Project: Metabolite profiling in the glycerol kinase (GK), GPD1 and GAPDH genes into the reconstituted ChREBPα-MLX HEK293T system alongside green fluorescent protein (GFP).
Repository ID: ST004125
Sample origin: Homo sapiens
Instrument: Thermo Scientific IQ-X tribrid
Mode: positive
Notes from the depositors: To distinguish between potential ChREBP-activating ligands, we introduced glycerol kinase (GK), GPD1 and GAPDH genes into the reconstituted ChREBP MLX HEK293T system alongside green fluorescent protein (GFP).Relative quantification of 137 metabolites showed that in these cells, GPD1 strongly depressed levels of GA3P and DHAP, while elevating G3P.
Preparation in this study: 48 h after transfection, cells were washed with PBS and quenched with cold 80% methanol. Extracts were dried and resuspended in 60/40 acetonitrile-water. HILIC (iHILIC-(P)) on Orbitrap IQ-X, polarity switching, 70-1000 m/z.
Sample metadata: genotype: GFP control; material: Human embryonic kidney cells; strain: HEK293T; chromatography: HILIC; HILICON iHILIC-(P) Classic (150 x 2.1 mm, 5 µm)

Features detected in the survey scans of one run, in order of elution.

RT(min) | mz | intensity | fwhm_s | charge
6.60 | 403.231 | 1.1e5 | 13 | -
6.62 | 134.081 | 6.7e5 | 9 | -
6.62 | 320.075 | 4.4e5 | 7 | -
6.62 | 224.113 | 4.0e5 | 7 | -
6.62 | 293.081 | 1.1e5 | 6 | -
6.62 | 160.061 | 1.1e5 | 9 | -
6.62 | 251.070 | 8.4e4 | 7 | -
6.65 | 233.059 | 2.4e5 | 13 | -
6.65 | 330.059 | 1.6e5 | 6 | -
6.67 | 196.074 | 3.0e5 | 6 | -
6.67 | 160.140 | 2.2e5 | 8 | -
6.67 | 267.047 | 1.4e5 | 6 | -
6.67 | 87.279 | 1.2e5 | 6 | -
6.67 | 87.280 | 1.0e5 | 6 | -
6.67 | 207.627 | 8.6e4 | 11 | -
6.67 | 148.060 | 8.4e4 | 11 | -
6.67 | 145.097 | 7.6e4 | 9 | -
6.67 | 220.093 | 7.0e4 | 6 | -
6.67 | 472.241 | 6.5e4 | 6 | -
6.67 | 145.653 | 5.7e4 | 6 | -
6.67 | 112.051 | 3.6e4 | 17 | -
6.70 | 264.102 | 6.6e5 | 15 | 1
6.70 | 281.026 | 4.8e5 | 6 | -
6.70 | 371.114 | 4.8e5 | 9 | 1
6.70 | 147.115 | 4.3e5 | 8 | -
6.70 | 146.126 | 4.1e5 | 8 | -
6.70 | 211.144 | 3.7e5 | 9 | -
6.70 | 146.093 | 2.9e5 | 11 | -
6.70 | 447.173 | 2.3e5 | 6 | -
6.70 | 102.055 | 2.0e5 | 46 | -
6.70 | 204.098 | 1.7e5 | 8 | -
6.70 | 161.131 | 1.7e5 | 8 | -
6.70 | 116.066 | 1.4e5 | 15 | -
6.70 | 101.060 | 1.3e5 | 9 | -
6.70 | 92.037 | 1.1e5 | 54 | -
6.70 | 242.054 | 9.0e4 | 6 | -
6.70 | 253.086 | 8.3e4 | 5 | -
6.70 | 146.584 | 6.7e4 | 6 | -
6.70 | 103.131 | 6.4e4 | 18 | -
6.70 | 138.066 | 5.6e4 | 17 | -
